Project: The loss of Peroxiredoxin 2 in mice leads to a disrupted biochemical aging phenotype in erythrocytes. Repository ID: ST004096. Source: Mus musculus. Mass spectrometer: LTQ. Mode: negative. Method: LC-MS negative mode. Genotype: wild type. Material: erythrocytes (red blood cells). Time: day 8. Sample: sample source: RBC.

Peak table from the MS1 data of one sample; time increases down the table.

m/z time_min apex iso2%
342.2 3.69 1.9e3 -
555.5 3.69 1.5e3 -
378.8 3.69 1.5e3 -
373.5 3.69 1.4e3 -
248.3 3.69 1.4e3 -
459.8 3.69 1.4e3 -
487.8 3.69 1.3e3 -
257.2 3.70 3.4e3 -
314.5 3.70 1.9e3 -
495.7 3.70 1.6e3 -
417.3 3.70 1.5e3 -
504.6 3.70 1.4e3 -
459.0 3.70 1.4e3 -
321.9 3.70 1.3e3 -
206.4 3.71 2.2e3 -
370.2 3.72 1.8e3 -
333.9 3.72 3.4e3 -
440.2 3.72 2.4e3 -
433.8 3.72 1.4e3 -
586.4 3.72 1.4e3 -
326.9 3.73 2.6e3 -
331.3 3.73 1.7e3 -
482.2 3.73 1.4e3 -
517.9 3.73 1.4e3 -
576.3 3.73 1.4e3 -
604.5 3.73 1.3e3 -
531.5 3.73 1.3e3 -
432.8 3.74 1.9e3 -
440.8 3.74 1.5e3 -
554.9 3.75 1.8e3 -
328.1 3.75 1.8e3 -
434.1 3.75 1.6e3 -
624.3 3.75 1.4e3 -
468.0 3.75 1.4e3 -
446.5 3.75 3.4e3 -
333.0 3.75 1.6e3 -
370.7 3.75 1.4e3 -
350.6 3.76 2.8e3 -
446.9 3.76 1.8e3 -
272.4 3.76 1.6e3 -
